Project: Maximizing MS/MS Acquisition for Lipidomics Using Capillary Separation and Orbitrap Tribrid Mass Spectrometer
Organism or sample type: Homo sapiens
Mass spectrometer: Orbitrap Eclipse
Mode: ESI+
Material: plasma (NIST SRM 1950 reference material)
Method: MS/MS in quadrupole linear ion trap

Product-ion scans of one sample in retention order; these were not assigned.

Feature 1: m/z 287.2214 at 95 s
85.0690 12
91.0070 20
95.0500 15
99.0050 100
107.0370 13
135.0941 12
187.0230 12
201.1100 14
229.0051 12
271.1670 31

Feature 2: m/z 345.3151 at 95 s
81.0110 9
94.9651 8
134.8890 7
203.9510 22
222.0871 100
227.1151 6
232.9771 6
263.2500 6
327.2211 17
328.0570 12

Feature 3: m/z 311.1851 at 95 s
56.9770 9
69.0990 4
71.0410 3
91.1001 19
95.0090 3
97.0520 4
221.0831 73
225.0370 38
227.0480 8
239.0771 100

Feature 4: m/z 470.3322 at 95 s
56.9560 68
99.0001 55
100.0590 68
101.0690 58
141.9911 100
215.1750 59
225.2010 63
301.2130 52
401.0680 53
452.1710 97

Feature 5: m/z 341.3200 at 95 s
54.9621 14
68.9640 5
70.9510 3
73.0290 45
81.0801 5
83.0920 8
91.0220 49
99.0421 100
109.0710 3
325.0291 13

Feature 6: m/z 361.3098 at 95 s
56.9110 28
109.0850 37
128.9990 100
156.9601 38
160.9500 31
163.1230 58
164.0870 49
185.0240 56
193.1570 33
343.0600 75

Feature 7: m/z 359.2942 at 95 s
54.9321 9
73.0381 4
99.0161 100
100.0430 40
177.0411 5
226.1370 4
237.9720 4
269.1720 5
270.0520 10
341.0780 4

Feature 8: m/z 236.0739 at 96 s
55.9410 9
57.0390 29
58.0090 16
76.9780 11
95.0300 56
104.0751 10
140.9590 56
179.0450 10
180.0180 21
219.0130 100

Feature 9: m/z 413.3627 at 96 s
57.0021 46
58.9760 31
71.0250 52
85.0860 45
110.9641 82
129.0521 73
188.8460 32
293.2680 34
301.0840 100
395.2620 35

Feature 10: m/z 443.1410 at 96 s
56.9960 6
71.0311 11
121.0970 4
139.0750 13
148.9910 3
185.0840 25
203.0791 100
239.0450 3
240.0901 3
315.1891 3

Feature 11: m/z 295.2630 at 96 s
57.0591 7
72.9960 20
91.0750 24
225.0580 100
227.0150 16

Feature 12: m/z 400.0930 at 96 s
56.8970 94
88.0570 94
101.1100 96
111.1051 82
128.9980 92
199.0950 94
200.1780 100
213.1270 70
214.0590 75
214.9900 75

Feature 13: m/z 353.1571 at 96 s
57.0080 66
85.0120 48
97.0051 41
98.9850 100
100.0630 50
114.9741 28
230.0811 26
240.9441 30
307.0750 35
335.1130 34

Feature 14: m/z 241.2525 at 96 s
55.0340 47
57.0730 100
69.0211 75
83.1030 70
97.0441 55
105.0090 45
109.0510 43
197.0001 100
213.0850 39
222.9950 57

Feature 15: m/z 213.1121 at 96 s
69.0611 9
69.9830 13
81.0131 11
87.9801 13
94.9790 100
104.9911 21
141.0030 48
142.1211 11
158.0501 28
186.0840 10

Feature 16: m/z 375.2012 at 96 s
91.0641 40
99.0580 100
108.1051 32
150.9221 22
253.8780 22
273.0160 29
288.9371 23
332.3830 26
339.1041 34
357.1970 39

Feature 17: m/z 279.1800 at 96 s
56.9880 50
72.9890 70
91.0670 63
109.0811 33
123.0530 37
149.0480 34
150.9780 40
264.8340 55
265.2600 34
266.9020 100

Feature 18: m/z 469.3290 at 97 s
114.0490 86
193.1181 60
210.1881 91
329.0160 100
336.4040 78
339.0830 65
395.1781 74
396.6620 90
435.5011 84
451.5421 99

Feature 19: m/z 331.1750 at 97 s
98.9240 35
108.0710 12
109.0190 10
113.0380 9
128.0750 12
149.0390 100
191.1990 12
229.0781 17
243.1151 15
272.0280 13

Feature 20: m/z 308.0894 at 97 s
56.9731 55
58.9880 64
89.1021 57
90.8960 72
101.0460 100
115.0130 39
121.0431 66
122.0820 36
129.0771 29
214.1001 36

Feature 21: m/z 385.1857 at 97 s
149.0090 22
221.0930 26
222.0370 47
225.1261 95
226.1110 100
227.0600 22
238.9410 31
240.0060 55
296.0410 17
299.9920 29

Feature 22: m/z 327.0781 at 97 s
56.9470 9
72.9221 6
91.1270 8
98.9650 22
152.9510 6
175.0670 6
221.0350 47
225.0650 22
233.9700 13
239.0770 100

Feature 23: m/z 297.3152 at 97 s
54.9631 45
57.0080 26
69.0250 17
72.9970 29
81.0380 24
91.0210 32
224.9710 42
226.0201 16
226.9810 100
282.9930 16

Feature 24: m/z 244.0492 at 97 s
54.9491 76
72.9830 21
83.0340 100
84.8960 5
112.0070 5
159.9861 18
162.0211 3
188.0240 7
215.9390 9
226.1430 9

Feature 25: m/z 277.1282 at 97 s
56.9661 25
133.0531 9
156.9960 34
159.0260 17
177.1161 10
179.1390 9
183.0960 11
217.1371 10
221.0590 25
235.2370 100

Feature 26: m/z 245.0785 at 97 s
54.9011 69
83.0150 46
84.1081 31
99.0900 56
144.9640 74
161.0990 25
163.0240 100
204.0870 85
216.9700 56
222.0620 93

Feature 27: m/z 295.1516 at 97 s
56.9280 7
72.9641 22
91.0220 24
225.0300 100
227.0291 15
228.9730 2

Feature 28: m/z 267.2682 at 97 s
56.9700 100
68.9540 47
81.0150 47
83.0270 49
85.0050 47
95.1120 86
99.0331 78
109.1371 59
244.0330 61
248.9180 66

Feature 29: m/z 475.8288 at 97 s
148.9730 37
166.9940 45
221.0310 66
225.0220 74
239.0020 100
295.1070 73
299.0260 69
313.0870 18
355.0150 13
369.1230 63

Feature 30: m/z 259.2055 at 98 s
95.0450 42
99.0430 45
101.1300 51
128.9610 72
146.9720 47
158.9581 100
160.9691 35
212.9841 44
214.9410 66
241.0230 61

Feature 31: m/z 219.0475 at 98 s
73.0601 100
74.9850 5
90.9911 100
95.0780 18
105.1100 5
137.0701 4
142.9860 6
161.0740 6
175.0621 4
207.0600 4

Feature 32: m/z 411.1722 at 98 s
229.0640 18
230.9011 15
301.1440 11
327.1270 100
342.9010 11
351.1951 22
353.0981 11
369.1360 71
375.1590 12
394.0820 19

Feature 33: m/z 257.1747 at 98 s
56.9320 49
68.9770 33
83.0431 32
95.0480 17
108.0470 100
135.9940 69
142.0181 36
173.0981 17
182.9710 18
201.1061 17

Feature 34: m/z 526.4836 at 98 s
100.1340 100
114.0860 7
225.2590 8
268.7650 6
286.0210 14
335.7471 6
376.1551 10
385.0831 8
508.0230 9
508.5060 6

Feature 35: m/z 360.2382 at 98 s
88.1200 36
99.0240 100
99.9340 44
100.9270 29
105.0790 11
115.0841 19
141.9750 36
163.0730 78
239.0851 16
271.1171 27

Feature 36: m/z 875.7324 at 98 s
80.8901 19
97.0810 21
133.0711 45
449.3860 87
450.2440 100
482.0780 19
561.5001 24
633.5571 48
650.1450 20
757.0000 21

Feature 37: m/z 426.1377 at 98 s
57.0160 9
71.0930 14
81.0891 3
97.1340 3
121.0980 11
139.0961 31
149.0661 2
167.0760 3
185.0820 27
203.1590 100

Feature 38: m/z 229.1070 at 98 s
56.9520 5
69.0470 23
73.1051 5
83.0960 7
88.1250 9
99.9560 100
108.0660 33
114.0190 18
115.0431 14
151.0511 6

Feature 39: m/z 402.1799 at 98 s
99.0250 100
100.1310 40
171.1340 43
220.9830 30
222.0850 48
225.0641 82
226.1160 88
240.0390 57
296.0710 75
314.1140 30

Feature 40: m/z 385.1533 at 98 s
72.9760 36
91.0410 28
149.0320 37
167.0250 31
223.2370 50
225.1290 55
225.9500 40
227.0341 100
239.0040 45
240.9260 44

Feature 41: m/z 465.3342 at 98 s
168.1790 22
335.0401 23
343.8240 46
360.0280 38
360.9740 90
361.4340 33
361.8970 100
362.2510 70
430.3050 28
432.1440 73

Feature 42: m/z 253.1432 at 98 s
56.9330 47
95.0660 35
97.0120 22
98.9110 100
109.0120 31
123.0850 31
141.0810 59
151.0240 25
179.0020 29
197.1510 66

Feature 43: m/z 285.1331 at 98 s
57.0041 57
62.9360 70
84.9171 37
99.0690 100
142.0400 85
143.0080 53
143.9111 52
159.9270 87
160.9920 57
268.8870 54

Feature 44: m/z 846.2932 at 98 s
221.0520 26
224.9240 55
226.8531 14
239.0501 100
294.9801 21
299.1500 28
635.8830 17
682.6010 14
782.0270 22
840.4700 14

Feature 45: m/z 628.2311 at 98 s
73.0570 54
149.0881 45
221.2600 45
225.0740 80
227.0320 100
228.0561 50
239.0530 61
240.0260 67
241.0131 84
297.1190 74

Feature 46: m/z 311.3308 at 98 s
56.9851 9
69.0690 5
72.9720 19
91.1191 19
95.1201 5
220.7560 7
221.1090 80
225.1020 38
227.0501 8
239.0560 100

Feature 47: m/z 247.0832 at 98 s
55.0210 39
70.9690 34
114.9670 32
148.9660 31
159.2071 38
162.9110 31
173.0910 35
177.0560 37
223.9780 100
229.0450 48

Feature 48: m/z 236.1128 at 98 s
55.9271 6
56.9891 17
76.9560 11
95.0561 41
104.0491 7
105.0421 7
140.9540 60
179.0650 6
180.0680 17
219.0450 100

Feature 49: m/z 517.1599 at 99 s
220.9700 81
224.7700 14
225.1380 100
226.9140 12
238.7620 16
239.1380 87
354.8860 25
355.2540 13
375.9611 15
408.2180 12

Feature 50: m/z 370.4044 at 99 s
73.0070 7
90.9770 12
148.9961 79
150.0040 54
167.0291 68
168.0011 53
282.0650 25
299.2100 41
300.0660 100
327.9771 36

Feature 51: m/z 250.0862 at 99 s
56.9860 61
81.0281 65
91.0140 42
98.9500 39
100.9931 100
105.1001 47
119.1230 31
161.9001 32
203.9740 60
232.2090 49

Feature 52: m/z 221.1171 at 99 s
72.9881 100
74.0461 45
86.9721 10
91.0070 75
92.0311 53
94.8891 8
96.0850 9
161.9570 7
194.0901 5
204.1770 47

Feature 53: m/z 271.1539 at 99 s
56.9551 100
69.0320 50
80.9481 62
88.0780 73
95.1080 48
108.9870 46
111.1460 42
123.0961 43
142.0721 76
155.0591 41

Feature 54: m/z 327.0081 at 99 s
57.0501 5
72.9400 10
91.0580 6
98.9500 28
220.9220 53
221.2260 32
224.9590 31
233.8771 10
239.0311 100
310.0400 4

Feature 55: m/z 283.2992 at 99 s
54.9050 10
88.0650 39
142.0670 100

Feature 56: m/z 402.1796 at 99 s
56.9410 92
71.0640 77
149.0300 100
167.0190 90
222.8540 73
226.0051 74
227.8380 81
239.1591 60
241.1810 99
242.1080 89

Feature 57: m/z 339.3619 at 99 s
56.9291 100
69.0161 47
71.0881 32
83.0270 31
85.0670 22
97.0170 39
111.0970 23
163.1031 18
228.9730 18
321.1750 28

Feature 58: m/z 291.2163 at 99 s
56.9620 11
59.0300 15
101.0650 100
123.0041 11
136.9800 5
149.0530 21
233.1350 8
235.1830 7
257.1950 6
275.1130 12

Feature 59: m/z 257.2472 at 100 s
56.9330 41
58.0330 100
97.0280 32
109.1411 32
135.9890 34
201.8940 30
212.1770 30
222.9500 28
230.0820 70
239.9851 47

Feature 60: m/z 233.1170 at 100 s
56.9720 81
58.9530 100
69.0221 35
95.0920 31
148.9240 36
158.9511 58
175.1400 31
187.0310 36
190.9941 33
215.0851 50

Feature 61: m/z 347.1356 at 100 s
57.0120 42
107.9480 100
137.1410 25
160.8171 31
163.0331 24
184.8660 28
223.0441 29
224.1190 84
237.0331 27
301.0380 34

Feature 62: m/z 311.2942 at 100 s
57.0540 8
69.0630 5
71.0500 5
73.0190 19
91.0420 16
111.0870 3
221.0531 70
225.0600 39
226.9490 10
239.0741 100

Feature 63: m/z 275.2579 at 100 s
56.9590 100
68.9700 56
89.0800 57
95.1151 72
97.0660 54
135.1101 63
191.0760 71
199.1270 69
229.0280 65
257.0570 93

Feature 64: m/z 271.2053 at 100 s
54.9470 34
56.9910 55
88.0530 56
99.1180 48
130.0760 31
142.0090 100
151.0031 23
197.1360 25
211.0331 30
229.1480 31

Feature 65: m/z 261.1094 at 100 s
109.0691 58
113.9450 61
131.0520 54
134.8730 58
145.0741 55
159.9640 58
187.0030 90
218.8780 85
219.2030 100
243.2131 61

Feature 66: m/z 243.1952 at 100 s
54.9120 100
56.9770 17
69.0290 17
95.0370 20
105.0280 18
112.9781 90
123.0040 24
145.0460 20
159.0540 30
225.1011 19

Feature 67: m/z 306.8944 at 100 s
56.9480 17
58.9111 100
80.9781 5
90.9940 7
116.9630 9
119.0210 6
123.1220 10
138.9350 4
280.8961 4
291.0320 4

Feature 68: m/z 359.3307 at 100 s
54.8980 5
81.0431 3
99.0691 100
100.1060 40
177.0440 3
225.9640 3
238.0260 3
269.0080 4
270.0790 17
341.1250 2

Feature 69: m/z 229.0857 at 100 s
54.9551 20
56.9430 6
68.9991 49
83.0580 11
88.0850 24
100.0760 100
108.1050 30
109.0640 11
114.0500 27
115.1380 18

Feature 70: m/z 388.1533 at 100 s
56.9220 13
71.0640 16
101.0261 26
111.0461 58
129.0230 100
147.0170 62
226.1120 14
227.1190 19
239.9670 13
355.0840 17

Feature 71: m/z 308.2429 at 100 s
56.8911 38
58.9670 23
90.9330 11
101.0210 100
114.9710 14
117.0140 14
120.9281 31
122.0671 11
127.0560 14
214.1080 13

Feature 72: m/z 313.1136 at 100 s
54.9341 74
56.9930 7
81.0461 42
91.0120 100
92.0581 60
99.0860 10
149.0020 42
150.0430 31
153.0130 4
225.1130 91

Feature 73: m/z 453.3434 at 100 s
171.0720 38
209.2041 39
210.0390 100
227.2080 41
357.7060 35
371.6951 68
373.1720 44
400.0691 35
425.1230 48
435.3201 60

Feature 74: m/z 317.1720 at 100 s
57.0210 51
81.0640 31
86.0870 31
105.0610 49
139.1020 49
203.0410 34
216.1981 32
227.1660 29
271.2810 30
299.2960 100

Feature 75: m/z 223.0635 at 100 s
91.0990 25
92.0320 15
93.0020 15
100.1030 22
140.0320 14
148.9260 58
149.9510 100
168.0440 21
178.0251 19
196.0110 17

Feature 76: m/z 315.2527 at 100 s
54.9001 70
56.9730 45
81.0810 37
90.9840 82
92.0220 50
121.0560 63
139.0360 100
149.0121 50
203.1490 73
226.0361 51

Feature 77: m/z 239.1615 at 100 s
44.9641 50
56.9600 20
73.0321 32
90.9370 71
95.0820 29
104.9430 44
109.0210 18
123.1200 29
163.0831 31
221.0421 100

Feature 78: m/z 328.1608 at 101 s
56.9320 7
73.0350 9
94.9600 7
98.9491 29
153.9351 7
221.1080 87
225.0780 32
227.0080 8
233.7841 8
239.0800 100

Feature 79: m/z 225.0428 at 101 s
54.9341 100
56.9590 2
69.0191 3
72.9800 21
83.0220 53
107.0790 3
109.0301 3
121.0530 3
123.0281 4
209.0950 8

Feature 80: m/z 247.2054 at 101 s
68.9710 16
70.0270 14
99.9281 38
105.0981 18
114.9440 20
163.1511 19
173.1101 17
176.9800 15
224.0190 100
229.1550 23

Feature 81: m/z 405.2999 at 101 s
56.9301 58
71.0530 100
85.0231 54
148.9930 83
223.0860 63
225.8730 55
226.9740 72
227.9790 80
240.0840 60
298.2710 62

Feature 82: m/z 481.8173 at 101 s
56.8931 56
100.0551 60
163.9790 60
184.9680 79
369.7740 73
406.7490 55
408.7751 83
409.2760 68
426.7090 100
436.4610 60

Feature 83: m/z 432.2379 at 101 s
56.8911 95
71.0230 81
85.0830 57
98.9121 100
119.0510 74
120.0350 27
148.9780 62
208.9910 26
210.7550 30
415.0680 37

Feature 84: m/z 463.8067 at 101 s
90.9851 25
343.0171 26
359.0710 16
359.9310 16
361.0020 100
407.9130 12
425.7690 11
428.8881 9
431.1390 57
446.9420 9

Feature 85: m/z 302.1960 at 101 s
54.9670 24
99.1311 100
99.9590 51
109.0121 33
147.1480 25
162.9140 27
175.0860 25
215.0970 38
257.0610 24
285.2021 46

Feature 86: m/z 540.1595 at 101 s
168.9371 47
299.0770 62
301.0920 45
302.0110 36
303.2460 100
401.6891 29
416.0850 29
416.9460 57
419.1490 39
531.2400 57

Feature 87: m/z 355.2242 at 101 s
56.9371 3
73.0120 73
85.0250 4
91.0141 62
94.9560 2
186.9651 2
268.8830 11
269.2450 3
285.0190 100
336.9930 3

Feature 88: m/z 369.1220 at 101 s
72.9700 66
101.0051 47
111.0861 71
129.1041 100
130.0870 33
147.0500 39
284.8960 31
286.0530 86
302.0220 28
355.9970 40

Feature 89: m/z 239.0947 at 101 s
54.9320 45
56.9900 100
69.0540 55
83.0640 49
97.1260 49
105.0720 50
112.9680 36
196.9720 70
212.9920 51
223.2190 55

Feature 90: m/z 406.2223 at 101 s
134.9891 82
163.0690 55
222.9431 51
224.9030 100
227.1000 81
240.8831 45
265.2360 49
297.2931 54
299.0990 66
300.8990 53

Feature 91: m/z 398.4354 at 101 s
56.9761 100
58.9530 27
99.0271 28
131.0291 27
140.8990 21
164.9350 22
196.9660 25
205.0280 22
215.0810 40
324.6730 32

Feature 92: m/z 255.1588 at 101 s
54.9691 28
57.0250 60
68.9780 24
71.0140 30
95.0540 21
108.0690 100
108.9980 20
135.9660 50
142.0200 29
210.9600 17

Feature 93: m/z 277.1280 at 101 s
57.0101 31
59.9680 100
155.0590 14
157.8970 20
159.9600 15
166.0931 12
219.1820 12
234.9191 28
236.0580 67
259.8120 18

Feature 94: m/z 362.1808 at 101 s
57.0230 39
71.0050 4
85.1140 4
90.9200 5
148.9341 100
152.9730 3
250.8570 7
251.2751 8
345.2800 5
346.0800 6

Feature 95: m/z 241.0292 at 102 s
54.9921 56
56.9831 100
68.9601 96
82.9351 81
105.0031 73
121.0300 57
185.1830 60
197.0650 83
212.9991 87
223.1460 80

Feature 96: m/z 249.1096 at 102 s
56.9720 35
59.0370 24
95.0610 18
118.0710 54
133.0410 18
137.0820 20
160.0320 23
161.0271 99
193.0690 100
231.2041 18

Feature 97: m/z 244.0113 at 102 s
54.9491 100
72.9480 29
84.9331 12
121.1240 7
141.0331 7
159.9790 36
163.0790 7
187.9890 15
215.9870 12
226.0350 7

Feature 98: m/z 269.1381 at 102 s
56.9461 54
71.0250 23
85.0061 18
88.0660 18
89.0300 14
98.9751 100
100.0370 41
133.0390 14
158.0951 29
214.0560 15

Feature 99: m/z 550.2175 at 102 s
221.1730 60
222.0470 100
223.0740 90
225.0101 55
225.9180 58
227.0551 58
239.0610 94
240.0101 76
241.0851 92
298.1020 92

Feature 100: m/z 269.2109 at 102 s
54.9361 30
57.0341 12
68.8840 5
81.0341 6
82.9831 5
85.0710 4
99.0680 100
109.0920 5
123.0690 4
153.0430 5
